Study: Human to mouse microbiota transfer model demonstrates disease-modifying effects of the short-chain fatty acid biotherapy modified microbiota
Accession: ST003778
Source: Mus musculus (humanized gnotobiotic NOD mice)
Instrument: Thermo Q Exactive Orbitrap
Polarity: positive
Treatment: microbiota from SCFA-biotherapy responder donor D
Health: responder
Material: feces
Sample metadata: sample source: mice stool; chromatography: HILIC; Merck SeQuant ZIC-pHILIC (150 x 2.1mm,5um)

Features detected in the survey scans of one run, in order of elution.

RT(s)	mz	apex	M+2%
653	192.1238	1.3e6	-
654	250.1292	2.4e6	-
654	371.1570	1.7e6	-
654	431.2145	1.5e6	-
654	116.0496	1.2e6	-
655	217.1185	6.4e6	-
655	175.0794	3.7e6	-
655	205.0823	3.3e6	-
655	222.0877	2.1e6	-
655	244.1547	2.1e6	-
655	246.1339	1.2e6	-
656	295.1422	5.9e6	-
656	196.1084	4.1e6	-
656	208.0287	1.9e6	-
656	260.1023	1.7e6	-
656	336.1197	1.3e6	-
657	278.1126	2.0e6	-
657	362.1561	1.6e6	-
657	288.1200	1.5e6	-
657	313.0523	1.3e6	-
657	317.1343	1.3e6	-
657	214.1079	2.9e6	-
657	255.0974	2.8e6	-
657	266.0888	2.4e6	-
657	219.0879	2.2e6	-
657	270.1457	1.6e6	-
657	262.0927	1.5e6	-
658	225.0986	6.2e6	-
658	324.1302	2.7e6	-
658	276.1201	2.7e6	-
658	319.1501	2.6e6	-
658	384.1888	2.3e6	-
658	312.1565	1.6e6	-
659	399.1755	4.9e6	-
659	304.1757	4.2e6	-
659	305.1499	2.9e6	-
659	311.1595	2.4e6	-
659	398.1671	1.9e6	-
660	179.1072	3.0e6	-
660	100.0758	2.4e6	-
660	175.0718	2.1e6	-
660	341.1467	2.1e6	-
660	285.1571	1.3e6	-
661	261.1086	4.1e6	-
661	148.0607	2.8e6	-
661	165.0915	1.4e6	-
661	129.0661	1.2e6	-
661	92.1104	1.1e6	-
662	297.1810	2.0e6	-
662	341.2630	1.2e6	-
663	225.1125	4.6e6	35
663	86.0965	4.0e6	-
663	271.1288	3.7e6	-
663	207.1023	1.6e6	-
663	421.1591	1.4e6	-
663	300.1919	1.4e6	-
663	374.2170	1.3e6	-
663	333.1424	1.3e6	-
664	265.1051	6.1e6	-
664	375.1922	5.5e6	-
664	178.0714	3.8e6	-
664	283.0911	1.3e6	-
664	315.1342	1.2e6	-
665	255.1457	1.5e6	-
665	371.1828	1.2e6	-
666	278.0889	6.4e6	-
666	196.0612	2.4e6	-
666	275.1603	1.5e6	-
666	323.1606	1.3e6	-
667	236.0923	5.1e6	-
667	252.0869	3.9e6	-
667	278.1501	2.1e6	-
667	243.0979	1.7e6	-
667	387.1880	1.7e6	-
667	292.1658	1.6e6	-
667	369.1660	1.5e6	-
667	322.1761	1.4e6	-
667	236.0670	1.1e6	-
668	187.0717	3.5e6	-
668	299.1725	1.4e6	-
668	223.0958	1.3e6	-
668	147.0766	1.2e6	-
669	183.0747	4.7e6	-
669	315.1568	3.3e6	-
669	252.1086	1.8e6	-
669	284.0748	1.3e6	-
669	332.1485	1.2e6	-
670	239.1395	5.2e6	-
670	334.0925	2.3e6	-
670	203.1396	2.0e6	-
670	353.1340	1.3e6	-
670	282.1087	1.2e6	-
671	202.1081	4.4e6	-
671	225.0874	2.5e6	-
671	346.0919	2.3e6	-
671	190.0715	1.6e6	-
671	447.1552	1.2e6	-
672	344.1495	3.6e6	-
672	194.0819	1.2e6	-
673	273.1076	3.2e6	-
673	266.1602	1.7e6	-
673	359.1447	1.5e6	-
673	207.0498	1.4e6	-
673	428.1764	1.3e6	-
673	281.6353	1.1e6	-
674	494.1788	6.3e6	-
674	186.0684	3.0e6	-
674	472.1988	2.6e6	-
674	184.0472	2.2e6	-
674	265.1551	2.2e6	-
674	184.0961	2.0e6	-
674	285.1443	2.0e6	-
674	468.1721	1.7e6	-
674	231.0861	1.3e6	-
674	328.1382	1.2e6	-
674	457.1124	1.2e6	-
674	553.2625	1.1e6	-
675	210.0766	3.6e6	-
675	236.1285	3.1e6	-
675	195.1134	2.8e6	-
675	104.1069	2.8e6	-
675	372.1805	1.6e6	-
675	351.1545	1.5e6	-
676	145.1199	1.8e6	-
676	305.1112	1.5e6	-
676	356.1461	1.2e6	-
677	112.0507	6.3e6	-
677	287.1634	2.7e6	-
677	415.1823	1.8e6	-
677	346.1486	1.6e6	-
677	281.1616	1.4e6	-
677	302.2079	1.4e6	-
677	375.1580	1.3e6	-
677	119.0553	1.1e6	-
678	158.0927	5.3e6	-
678	188.1034	3.6e6	-
678	211.0948	2.5e6	-
678	206.1394	1.6e6	-
678	336.1921	1.4e6	-
678	350.1375	1.2e6	-
678	300.1059	1.2e6	-
678	343.1988	2.9e6	-
678	280.1657	2.6e6	-
678	277.1036	1.8e6	-
678	184.0505	1.6e6	-
678	288.0883	1.5e6	-
678	518.2094	1.2e6	-
679	253.1186	2.4e6	-
679	172.0973	1.9e6	-
679	328.1513	1.6e6	-
679	339.1680	1.4e6	-
679	321.0756	1.2e6	-
680	104.0529	2.9e6	-
680	333.1559	2.2e6	-
681	156.0725	5.4e6	-
681	245.1611	3.8e6	-
681	261.1169	1.2e6	-
682	314.1720	1.8e6	-
682	345.1298	1.7e6	-
682	259.0794	1.2e6	-
683	296.0738	2.0e6	-
684	357.1648	2.3e6	-
684	341.1706	1.5e6	-
685	277.1187	4.2e6	-
685	274.1284	1.5e6	-
685	344.0922	1.4e6	-
685	271.0605	1.1e6	-
686	182.1027	2.5e6	-
686	352.1866	1.3e6	-
687	159.0768	1.6e6	-
687	329.1711	1.2e6	-
687	194.1029	1.1e6	-
688	280.1401	4.5e6	-
688	111.0554	2.7e6	-
688	186.0877	2.4e6	-
688	263.0893	2.2e6	-
688	291.1062	1.4e6	-
688	203.0922	1.1e6	-
689	285.1078	2.5e6	-
689	241.1071	2.2e6	-
689	391.1876	2.0e6	-
689	236.1497	5.1e6	-
689	375.2239	1.7e6	-
689	382.1610	1.7e6	-
689	326.1831	1.1e6	-
690	138.0552	4.7e6	-
690	286.1409	4.0e6	-
690	180.0772	3.3e6	-
690	251.1394	2.1e6	-
691	256.1297	3.8e6	-
691	206.0665	3.6e6	-
691	178.1078	2.7e6	-
691	284.1337	1.3e6	-
691	187.0585	1.2e6	-
692	277.1394	2.4e6	-
692	371.1585	1.3e6	-
693	343.1630	5.1e6	-
693	328.1701	3.2e6	-
693	231.1341	2.0e6	-
693	276.1436	1.9e6	-
693	221.0926	1.9e6	-
693	226.0822	1.2e6	-
694	173.0561	2.0e6	-
694	227.0796	1.1e6	-
695	315.1175	2.5e6	-
695	241.0821	2.0e6	-
695	145.0611	1.2e6	-
695	335.1345	1.2e6	-
696	293.1136	4.5e6	-
696	298.1137	1.2e6	-
697	176.1285	4.5e6	-
697	140.0821	4.4e6	-
697	144.0657	2.4e6	-
697	189.1378	2.3e6	-
697	305.1350	1.4e6	-
697	142.0866	1.2e6	-
698	211.1060	6.3e6	-
698	320.1631	3.1e6	-
698	215.1395	2.8e6	-
698	173.1289	2.7e6	-
698	189.1417	2.5e6	-
698	197.0926	2.3e6	-
698	189.1471	1.8e6	-
698	275.0741	1.3e6	-
698	127.0729	1.1e6	-
699	303.0649	2.3e6	-
699	251.1030	4.4e6	-
699	240.1231	1.7e6	-
699	217.0690	1.7e6	-
699	254.1142	1.6e6	-
699	333.1449	1.2e6	-
700	414.2024	4.0e6	-
700	127.0393	1.2e6	-
701	189.0762	6.4e6	-
701	274.1043	3.4e6	-
701	189.1098	2.6e6	-
701	222.1339	1.7e6	-
701	194.1181	1.7e6	-
701	270.1093	1.6e6	-
701	207.0869	1.4e6	-
701	317.1344	1.3e6	-
701	259.0927	1.2e6	-
701	239.0899	1.2e6	-
702	214.1080	2.4e6	-
702	331.1289	1.8e6	-
702	385.1729	1.6e6	-
702	189.0876	1.3e6	-
703	330.1154	2.9e6	-
704	316.1372	2.4e6	-
704	409.1725	1.3e6	-
704	357.2136	1.3e6	-
704	291.1334	1.2e6	-
704	271.0924	1.1e6	-
705	184.1085	5.2e6	-
705	349.1605	1.5e6	-
705	138.1028	1.2e6	-
706	379.1983	3.4e6	-
706	213.0876	2.9e6	-
706	313.1032	1.3e6	-
707	341.2072	6.4e6	-
707	287.1373	2.5e6	-
707	418.2299	1.9e6	-
707	288.2040	1.6e6	-
707	310.0908	1.1e6	-
708	175.0719	5.6e6	-
708	310.1768	1.6e6	-
708	296.0858	1.4e6	-
708	332.1665	1.3e6	-
709	206.0451	3.0e6	-
709	227.1142	2.7e6	-
709	380.1965	1.4e6	-
710	133.1167	3.7e6	-
710	654.3097	1.6e6	-
710	342.2106	1.4e6	-
710	323.1241	1.3e6	-
710	342.0801	1.3e6	-
710	301.1149	4.1e6	-
710	198.1243	3.3e6	-
710	351.1766	3.2e6	-
710	146.0815	2.7e6	-
710	202.1192	2.6e6	-
710	305.1234	2.4e6	-
710	373.1584	1.9e6	-
710	419.1779	1.1e6	-
711	214.0824	1.3e6	-
712	245.0968	2.9e6	-
712	290.1593	1.7e6	-
713	331.1624	5.6e6	-
713	297.1054	3.6e6	-
713	347.1245	2.8e6	-
713	337.1400	1.2e6	-
714	184.0720	6.4e6	-
714	228.0984	4.6e6	-
714	323.0960	1.9e6	-
714	220.0820	1.7e6	-
715	294.1204	5.4e6	-
715	230.1394	4.1e6	-
715	301.1387	1.9e6	-
715	310.1502	1.1e6	-
716	222.0548	2.0e6	-
717	258.1338	2.7e6	-
717	298.1400	2.6e6	-
717	316.1020	1.8e6	-
717	267.0976	1.4e6	-
717	300.1199	1.3e6	-
718	238.0714	4.5e6	-
718	313.1529	3.0e6	-
719	336.0671	1.8e6	-
719	366.1295	1.3e6	-
720	165.0551	3.4e6	-
720	183.0658	3.4e6	-
720	329.0844	1.3e6	-
720	292.1032	4.1e6	-
720	144.0770	2.6e6	-
720	293.1498	1.5e6	-
721	232.1184	6.1e6	-
721	304.1387	1.9e6	-
721	417.2704	1.2e6	-
722	246.0973	3.8e6	-
722	273.1074	2.9e6	-
722	299.1603	1.4e6	-
722	224.0558	1.2e6	-
723	209.1395	3.0e6	-
723	104.0707	2.2e6	-
723	185.0926	1.9e6	-
723	234.0435	1.4e6	-
723	169.0602	1.2e6	-
724	170.0929	4.7e6	-
724	217.1552	2.6e6	-
724	427.1833	1.9e6	-
724	352.1507	1.8e6	-
724	262.1652	1.5e6	-
724	386.1499	1.4e6	-
724	285.0545	1.1e6	-
725	253.0820	2.2e6	-
725	319.1330	1.8e6	-
725	159.0768	1.5e6	-
726	213.1239	5.9e6	-
726	187.0719	4.3e6	-
726	260.1973	3.3e6	-
726	401.1670	1.9e6	-
726	222.0876	1.3e6	-
727	330.1537	4.8e6	-
727	234.0777	3.3e6	-
727	213.0981	2.9e6	-
727	355.1624	2.3e6	-
727	204.0982	1.8e6	-
727	295.0919	1.4e6	-
727	317.0829	1.1e6	-
728	287.1603	2.4e6	-
728	279.1314	1.9e6	-
728	247.0794	1.2e6	-
728	235.1078	1.2e6	-
728	246.0610	1.2e6	-
729	164.0458	1.6e6	-
729	326.1460	1.2e6	-
730	196.0610	2.3e6	-
730	154.0502	1.8e6	-
730	363.1406	1.8e6	-
730	285.1574	1.4e6	-
731	204.1236	6.4e6	-
731	203.1032	6.3e6	-
731	224.1132	3.0e6	-
731	399.1856	2.1e6	-
731	208.0821	1.8e6	-
731	218.1389	1.6e6	-
732	242.1140	4.1e6	-
732	173.1119	1.6e6	-
732	225.0744	1.4e6	-
732	195.0246	1.4e6	-
733	147.0767	1.7e6	-
733	404.1652	1.1e6	-
734	217.1187	1.7e6	-
734	349.1601	1.2e6	-
735	246.1088	6.2e6	-
735	271.1409	4.8e6	-
735	304.1528	3.6e6	-
735	433.0391	1.2e6	-
735	374.2387	1.2e6	-
735	113.0348	1.2e6	-
736	203.1396	5.7e6	-
736	200.0923	3.5e6	-
736	341.1470	2.7e6	-
736	425.1769	2.0e6	-
736	280.1042	1.3e6	-
736	250.0743	1.3e6	-
737	310.1146	2.3e6	-
737	261.1085	2.1e6	-
737	261.1813	1.3e6	-
738	340.1618	1.9e6	-
738	228.0331	1.8e6	-
738	332.1704	1.4e6	-
738	252.1447	1.1e6	-
739	263.1121	2.0e6	-
739	447.1589	2.0e6	-
739	360.1648	1.9e6	-
739	257.0750	1.7e6	-
739	181.0976	1.6e6	-
740	318.0814	5.1e6	-
740	339.1545	1.7e6	-
